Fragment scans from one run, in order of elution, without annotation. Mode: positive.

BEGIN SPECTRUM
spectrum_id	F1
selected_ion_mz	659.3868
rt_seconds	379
89.060, 5419
102.068, 2856
124.080, 3501
133.087, 9999
144.077, 5336
146.093, 2257
166.088, 3305
177.112, 4194
188.103, 3781
232.128, 2079
END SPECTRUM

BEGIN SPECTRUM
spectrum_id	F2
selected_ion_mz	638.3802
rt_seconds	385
89.060, 5385
124.081, 4587
133.087, 9999
144.077, 1881
146.095, 2595
166.090, 1701
177.113, 5151
188.103, 2076
221.137, 2085
254.142, 1770
END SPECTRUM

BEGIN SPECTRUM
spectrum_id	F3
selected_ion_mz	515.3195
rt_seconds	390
86.097, 698
89.060, 370
104.106, 3598
146.980, 900
313.278, 548
459.248, 9999
460.250, 1424
478.334, 459
482.331, 539
515.313, 328
END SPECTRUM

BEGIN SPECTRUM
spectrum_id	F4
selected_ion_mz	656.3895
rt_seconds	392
89.059, 3008
102.069, 1987
124.081, 4201
133.087, 3354
146.094, 1614
177.112, 9999
188.104, 3271
210.117, 2707
221.139, 1750
265.143, 2014
END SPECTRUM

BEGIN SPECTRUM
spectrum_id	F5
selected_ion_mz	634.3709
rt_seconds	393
89.059, 5073
117.091, 2359
124.081, 2778
133.086, 9999
144.077, 2502
146.095, 3776
177.112, 5766
188.105, 2322
210.116, 1855
254.144, 1969
END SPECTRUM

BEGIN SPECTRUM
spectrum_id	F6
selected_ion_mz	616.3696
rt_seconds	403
80.056, 3608
89.061, 5219
102.067, 2597
124.081, 6484
133.085, 9999
144.076, 4069
146.094, 3332
166.090, 4941
177.112, 4689
190.122, 3195
END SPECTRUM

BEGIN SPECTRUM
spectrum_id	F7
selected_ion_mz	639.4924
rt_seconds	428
321.211, 1356
322.214, 313
339.221, 6894
340.225, 1426
357.231, 9999
358.236, 1866
359.236, 317
375.241, 5180
376.245, 1010
639.488, 2308
END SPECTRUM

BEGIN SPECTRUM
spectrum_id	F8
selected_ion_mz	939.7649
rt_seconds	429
345.238, 1210
357.232, 434
375.243, 227
639.487, 9999
640.490, 3906
641.491, 950
END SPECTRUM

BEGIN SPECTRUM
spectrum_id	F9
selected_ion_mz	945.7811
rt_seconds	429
345.238, 9999
346.241, 2001
347.244, 208
639.486, 304
640.491, 1062
641.492, 1300
642.494, 366
643.481, 471
645.503, 413
END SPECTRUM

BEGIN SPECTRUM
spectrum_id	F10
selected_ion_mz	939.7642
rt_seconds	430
345.238, 1049
357.232, 462
375.243, 256
639.487, 9999
640.490, 3903
641.493, 859
END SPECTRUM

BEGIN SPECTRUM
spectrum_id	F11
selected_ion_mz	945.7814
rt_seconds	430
345.238, 9999
346.241, 2018
347.244, 245
639.487, 377
640.491, 1211
641.492, 1338
642.494, 379
643.481, 379
645.501, 231
END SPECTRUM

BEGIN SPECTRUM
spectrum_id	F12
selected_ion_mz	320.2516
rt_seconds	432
71.085, 3564
81.072, 4675
83.085, 9999
95.085, 5742
97.102, 6620
109.102, 5092
111.119, 3610
121.104, 3471
135.118, 8979
163.149, 6342
END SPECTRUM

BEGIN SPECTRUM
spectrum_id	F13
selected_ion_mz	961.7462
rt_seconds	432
345.239, 301
361.212, 256
657.464, 357
658.464, 246
659.455, 485
661.468, 9999
662.469, 3188
663.478, 774
664.485, 239
667.486, 1511
END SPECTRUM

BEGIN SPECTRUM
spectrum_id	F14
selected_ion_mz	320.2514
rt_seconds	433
95.087, 9999
99.081, 4577
107.087, 6567
109.101, 4699
121.101, 5903
124.120, 5302
163.143, 4519
167.144, 7406
181.162, 4758
191.180, 6142
END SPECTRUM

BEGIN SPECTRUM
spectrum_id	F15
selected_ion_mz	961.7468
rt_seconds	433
89.059, 270
265.144, 234
345.240, 742
375.249, 290
661.467, 9999
662.472, 4223
663.476, 520
665.472, 395
667.485, 1749
END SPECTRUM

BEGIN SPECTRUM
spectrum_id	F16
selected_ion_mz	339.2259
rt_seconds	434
84.960, 527
110.977, 861
115.012, 501
153.020, 562
171.033, 518
205.073, 501
255.126, 738
321.212, 7021
322.209, 729
339.221, 9999
END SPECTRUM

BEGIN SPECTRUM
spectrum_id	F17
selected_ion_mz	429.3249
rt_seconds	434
120.080, 1400
321.208, 3486
322.213, 1409
339.220, 8417
340.229, 2546
341.232, 1273
357.232, 3208
358.237, 1156
361.225, 1057
429.319, 9999
END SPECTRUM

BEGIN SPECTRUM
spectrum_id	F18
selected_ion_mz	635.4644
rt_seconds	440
89.060, 429
133.086, 467
337.205, 3554
338.205, 784
355.216, 9999
356.219, 1813
357.222, 395
373.227, 4638
374.231, 1157
635.456, 4133
END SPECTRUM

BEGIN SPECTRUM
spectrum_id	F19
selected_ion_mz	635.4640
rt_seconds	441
89.060, 567
133.085, 802
337.204, 3215
338.207, 600
355.217, 9999
356.220, 2196
357.212, 392
373.228, 5458
374.230, 1344
635.456, 4069
END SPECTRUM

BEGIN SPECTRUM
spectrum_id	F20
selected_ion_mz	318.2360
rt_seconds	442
81.070, 6044
123.116, 9999
185.202, 4572
251.912, 5039
281.245, 5737
END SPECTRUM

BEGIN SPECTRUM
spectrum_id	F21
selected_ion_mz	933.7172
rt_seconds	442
177.115, 596
343.226, 2228
344.226, 935
635.459, 9999
636.462, 2868
637.466, 550
END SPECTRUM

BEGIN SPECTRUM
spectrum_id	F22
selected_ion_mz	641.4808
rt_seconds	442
80.053, 1482
89.060, 2046
124.082, 1103
133.086, 1843
166.091, 1406
177.115, 1010
188.104, 1523
283.264, 1279
343.221, 9999
344.225, 2171
END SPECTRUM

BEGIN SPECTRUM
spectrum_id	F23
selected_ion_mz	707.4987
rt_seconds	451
89.060, 2551
102.067, 1535
124.081, 1367
133.086, 3562
144.077, 2600
166.091, 1057
177.111, 1279
309.279, 2968
310.282, 1488
707.492, 9999
END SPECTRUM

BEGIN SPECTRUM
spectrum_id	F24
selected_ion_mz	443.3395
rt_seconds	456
198.889, 499
443.335, 9999
END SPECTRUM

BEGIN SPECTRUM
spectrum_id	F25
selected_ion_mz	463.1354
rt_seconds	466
73.047, 1676
207.033, 2656
223.064, 3647
224.060, 1120
225.044, 9999
226.043, 2036
281.049, 3762
299.062, 6874
300.061, 2527
301.063, 1815
END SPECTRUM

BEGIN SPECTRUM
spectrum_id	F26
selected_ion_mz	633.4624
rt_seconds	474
80.056, 582
89.060, 1459
133.088, 1120
144.079, 899
166.093, 825
177.112, 604
188.104, 840
210.111, 633
249.129, 471
633.458, 9999
END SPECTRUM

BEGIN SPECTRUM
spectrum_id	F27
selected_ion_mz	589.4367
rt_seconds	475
73.029, 488
89.059, 374
133.085, 966
146.094, 296
199.091, 379
233.069, 405
463.247, 400
551.297, 301
589.429, 9999
END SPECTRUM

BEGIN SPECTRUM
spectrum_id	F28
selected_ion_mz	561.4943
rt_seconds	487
109.102, 505
149.130, 484
221.230, 519
232.130, 864
277.208, 553
337.273, 871
543.473, 975
544.485, 1404
559.390, 595
561.489, 9999
END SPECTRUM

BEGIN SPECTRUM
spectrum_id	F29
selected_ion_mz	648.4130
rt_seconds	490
133.086, 1427
177.116, 612
188.105, 698
232.127, 500
314.674, 522
337.271, 9999
338.275, 958
343.195, 420
361.215, 1059
648.406, 1900
END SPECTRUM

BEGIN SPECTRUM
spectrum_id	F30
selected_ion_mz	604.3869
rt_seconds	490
124.085, 1003
133.085, 1442
144.076, 1366
166.089, 1493
168.108, 886
188.104, 1771
210.119, 1054
309.278, 1627
325.210, 2091
604.381, 9999
END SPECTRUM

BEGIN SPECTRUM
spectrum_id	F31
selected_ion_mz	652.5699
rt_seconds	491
124.080, 633
133.084, 824
144.075, 1426
168.107, 798
177.114, 665
232.130, 716
337.271, 9999
338.276, 1666
375.200, 742
648.911, 691
END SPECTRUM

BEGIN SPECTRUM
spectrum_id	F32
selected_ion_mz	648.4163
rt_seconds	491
89.060, 1157
133.088, 1452
134.090, 851
144.077, 1424
166.091, 1350
177.112, 1988
188.104, 962
337.273, 9999
338.276, 2164
369.215, 768
END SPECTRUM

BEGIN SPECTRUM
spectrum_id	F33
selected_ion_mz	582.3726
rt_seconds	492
102.067, 484
133.087, 1081
166.089, 444
177.115, 668
235.795, 418
309.197, 454
309.278, 877
363.049, 454
375.204, 576
582.371, 9999
END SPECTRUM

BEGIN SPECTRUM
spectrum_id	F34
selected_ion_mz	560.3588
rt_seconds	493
89.060, 668
123.118, 817
144.076, 654
177.114, 1097
307.263, 797
405.375, 688
525.468, 640
543.471, 654
557.300, 593
560.353, 9999
END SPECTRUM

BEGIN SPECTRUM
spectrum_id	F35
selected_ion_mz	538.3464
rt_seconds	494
87.046, 695
90.979, 621
124.083, 645
133.087, 670
166.093, 474
195.063, 490
350.170, 572
497.283, 515
538.338, 9999
END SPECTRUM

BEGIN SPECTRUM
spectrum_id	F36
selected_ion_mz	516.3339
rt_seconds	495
155.073, 375
257.265, 514
309.283, 448
513.316, 507
513.503, 613
516.329, 9999
END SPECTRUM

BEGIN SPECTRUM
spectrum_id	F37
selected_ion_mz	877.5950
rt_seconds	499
89.062, 660
133.086, 477
177.113, 836
188.106, 623
226.957, 492
339.285, 470
448.288, 477
877.587, 9999
END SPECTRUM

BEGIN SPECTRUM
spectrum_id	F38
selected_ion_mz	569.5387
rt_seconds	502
95.016, 1047
95.087, 671
117.035, 1163
117.074, 653
313.295, 787
317.249, 1503
319.262, 724
331.307, 984
551.525, 1279
569.532, 9999
END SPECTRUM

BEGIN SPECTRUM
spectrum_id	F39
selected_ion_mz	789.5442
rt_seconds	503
87.042, 7438
133.086, 8780
177.109, 9023
181.085, 7194
195.099, 9999
279.823, 7072
303.927, 8048
331.220, 8292
786.486, 7926
787.443, 8170
END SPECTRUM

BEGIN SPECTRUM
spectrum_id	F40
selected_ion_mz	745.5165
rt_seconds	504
177.114, 544
323.150, 464
743.455, 515
745.507, 9999
END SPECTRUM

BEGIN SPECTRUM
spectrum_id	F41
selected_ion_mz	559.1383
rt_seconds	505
223.065, 593
281.045, 507
287.007, 415
301.060, 450
301.212, 1465
357.066, 514
559.134, 9999
END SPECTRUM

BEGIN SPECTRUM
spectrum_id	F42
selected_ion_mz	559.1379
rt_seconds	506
89.060, 277
287.006, 445
299.066, 262
301.059, 343
301.213, 224
302.212, 232
355.064, 228
357.069, 296
358.077, 271
559.133, 9999
END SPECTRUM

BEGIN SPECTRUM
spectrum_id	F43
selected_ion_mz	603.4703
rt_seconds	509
124.079, 808
133.085, 1112
177.112, 1168
179.102, 696
232.136, 752
321.211, 2983
339.221, 9999
340.227, 2392
357.233, 4016
474.301, 720
END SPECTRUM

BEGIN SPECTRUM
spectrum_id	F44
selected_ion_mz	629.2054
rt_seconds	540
223.065, 3628
225.044, 1490
281.051, 1922
285.013, 2888
299.061, 2907
355.072, 9999
356.069, 3239
357.068, 1361
359.030, 1850
371.105, 1433
END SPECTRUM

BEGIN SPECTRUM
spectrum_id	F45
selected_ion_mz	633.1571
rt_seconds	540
223.066, 140
224.058, 156
227.043, 117
285.011, 137
299.064, 137
300.068, 161
356.072, 131
357.070, 290
371.096, 145
633.150, 9999
END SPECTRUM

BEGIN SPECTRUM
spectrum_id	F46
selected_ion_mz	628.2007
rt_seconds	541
223.066, 4379
225.042, 1467
281.050, 1328
285.010, 2832
299.064, 4511
355.069, 9999
356.070, 3969
357.067, 2510
359.031, 3117
371.101, 1723
END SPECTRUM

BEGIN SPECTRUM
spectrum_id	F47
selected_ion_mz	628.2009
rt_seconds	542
223.064, 7089
225.041, 3064
285.006, 2347
299.062, 3642
355.073, 9999
356.070, 3659
357.064, 3720
359.026, 2866
371.105, 2956
372.106, 2408
END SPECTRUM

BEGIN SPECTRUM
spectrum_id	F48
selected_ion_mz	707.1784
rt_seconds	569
225.058, 655
355.078, 728
356.070, 517
358.062, 437
707.169, 9999
END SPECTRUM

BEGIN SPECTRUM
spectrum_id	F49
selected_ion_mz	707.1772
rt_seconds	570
286.008, 150
300.061, 178
301.065, 126
355.069, 399
356.070, 388
357.064, 182
361.025, 205
373.100, 175
430.088, 135
707.167, 9999
END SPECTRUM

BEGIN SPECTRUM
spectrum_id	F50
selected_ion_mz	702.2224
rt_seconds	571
223.064, 4565
281.050, 3254
285.011, 2358
299.062, 3581
355.070, 9999
356.070, 5595
357.065, 2968
359.024, 2951
371.103, 3449
429.085, 2536
END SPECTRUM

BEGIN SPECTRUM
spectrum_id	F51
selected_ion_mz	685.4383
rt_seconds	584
64.977, 1162
80.947, 3896
132.988, 1053
184.888, 3215
190.901, 1396
223.065, 936
284.810, 1717
342.773, 1177
683.430, 1367
685.437, 9999
END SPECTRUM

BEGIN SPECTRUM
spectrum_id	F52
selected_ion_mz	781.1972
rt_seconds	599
223.063, 623
299.063, 583
355.069, 1110
356.074, 753
357.067, 530
359.025, 413
361.025, 327
372.100, 441
430.088, 372
781.187, 9999
END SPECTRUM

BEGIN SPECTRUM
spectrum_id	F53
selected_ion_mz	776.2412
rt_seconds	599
223.063, 2119
297.082, 1929
299.061, 2342
341.015, 2250
355.069, 9999
356.071, 4316
357.067, 2499
359.027, 3896
371.100, 6450
429.086, 3064
END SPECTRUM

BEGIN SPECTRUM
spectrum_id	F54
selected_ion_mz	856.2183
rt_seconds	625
299.063, 1746
355.067, 4619
356.071, 3992
357.070, 4135
371.100, 3381
372.101, 1469
373.102, 2721
430.086, 1630
431.087, 1876
856.207, 9999
END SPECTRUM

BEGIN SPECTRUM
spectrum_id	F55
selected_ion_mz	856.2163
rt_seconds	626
355.067, 3456
356.069, 3871
357.068, 2855
358.071, 2289
371.101, 2215
372.099, 2497
373.095, 1869
374.097, 1443
431.082, 1368
856.205, 9999
END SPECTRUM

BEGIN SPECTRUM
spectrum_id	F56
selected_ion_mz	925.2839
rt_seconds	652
299.059, 2392
355.067, 9999
356.070, 2927
357.067, 2287
371.100, 9813
372.099, 3508
373.097, 2885
429.087, 5292
430.086, 2158
445.117, 3759
END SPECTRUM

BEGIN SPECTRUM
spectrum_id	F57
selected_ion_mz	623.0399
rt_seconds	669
90.976, 2628
207.063, 1382
216.922, 1382
393.966, 2116
455.983, 2834
477.994, 4711
478.982, 1553
540.001, 9999
541.010, 1348
558.011, 3567
END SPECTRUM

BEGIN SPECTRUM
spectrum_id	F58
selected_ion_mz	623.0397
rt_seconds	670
125.992, 1372
237.107, 1057
393.963, 2401
413.975, 1331
415.970, 1770
455.986, 1084
475.985, 3690
477.990, 2222
540.001, 9999
558.012, 4443
END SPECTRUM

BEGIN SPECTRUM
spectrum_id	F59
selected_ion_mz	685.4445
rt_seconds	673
685.429, 9999
END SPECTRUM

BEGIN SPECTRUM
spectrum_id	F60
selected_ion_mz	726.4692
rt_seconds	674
685.430, 9999
686.433, 5097
687.435, 1113
END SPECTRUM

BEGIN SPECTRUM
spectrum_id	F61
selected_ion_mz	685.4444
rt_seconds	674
685.428, 9999
END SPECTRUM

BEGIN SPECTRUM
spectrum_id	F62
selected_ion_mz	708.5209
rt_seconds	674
439.204, 934
495.261, 3789
496.266, 1299
551.322, 8398
552.326, 2173
607.384, 9999
608.387, 2561
609.392, 868
663.446, 7958
664.451, 3571
END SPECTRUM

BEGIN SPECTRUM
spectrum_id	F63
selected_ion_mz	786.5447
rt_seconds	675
122.095, 4375
124.085, 9999
495.264, 876
551.326, 2187
552.318, 1066
607.390, 2837
608.386, 1400
609.388, 649
663.446, 1916
664.459, 2358
END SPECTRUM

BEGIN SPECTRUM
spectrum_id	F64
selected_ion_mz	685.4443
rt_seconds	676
685.428, 9999
END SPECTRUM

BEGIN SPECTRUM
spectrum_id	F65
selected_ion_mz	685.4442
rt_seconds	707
76.996, 3229
90.975, 4727
123.041, 3591
131.008, 2864
140.067, 3454
158.962, 7911
216.919, 4910
226.948, 9999
357.202, 3045
683.581, 4365
END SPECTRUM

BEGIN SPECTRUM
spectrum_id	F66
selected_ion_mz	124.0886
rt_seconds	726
77.035, 1239
79.054, 3491
80.049, 1169
81.067, 925
105.044, 1701
106.063, 9999
107.068, 2610
120.080, 5131
121.086, 4074
122.096, 6020
END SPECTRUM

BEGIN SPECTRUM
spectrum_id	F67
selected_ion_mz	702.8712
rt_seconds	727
90.975, 549
158.962, 1230
200.955, 238
226.948, 9999
227.953, 316
228.950, 289
294.936, 549
362.921, 1360
430.910, 917
END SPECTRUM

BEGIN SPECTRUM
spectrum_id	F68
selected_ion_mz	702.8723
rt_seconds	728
90.978, 510
158.965, 1477
226.954, 9999
294.943, 749
362.930, 1969
430.915, 906
687.891, 650
699.147, 1318
699.396, 1173
699.649, 789
END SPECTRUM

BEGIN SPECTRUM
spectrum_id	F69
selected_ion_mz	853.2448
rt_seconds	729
89.062, 1454
133.089, 3298
144.081, 1604
177.117, 1442
226.956, 1952
254.147, 1310
442.882, 1621
582.889, 2096
820.239, 1291
853.253, 9999
END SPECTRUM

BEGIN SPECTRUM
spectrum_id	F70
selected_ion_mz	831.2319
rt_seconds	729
133.088, 3039
166.096, 1761
177.116, 1924
210.122, 2138
797.968, 1493
798.473, 2044
828.287, 3610
828.490, 2085
828.696, 2158
831.240, 9999
END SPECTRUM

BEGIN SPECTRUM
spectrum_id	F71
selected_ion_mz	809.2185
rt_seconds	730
133.089, 3100
144.081, 3569
166.093, 3906
177.117, 2717
188.109, 3637
226.958, 2571
766.454, 1942
792.872, 2824
793.276, 2033
809.228, 9999
END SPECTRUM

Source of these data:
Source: Homo sapiens
Instrument: maXis
Study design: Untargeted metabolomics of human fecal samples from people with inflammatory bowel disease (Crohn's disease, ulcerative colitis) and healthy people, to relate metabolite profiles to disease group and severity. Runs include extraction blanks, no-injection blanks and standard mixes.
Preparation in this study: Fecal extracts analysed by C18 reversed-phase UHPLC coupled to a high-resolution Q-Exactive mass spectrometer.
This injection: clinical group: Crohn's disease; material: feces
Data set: IBD Severity Part 2 Human Samples
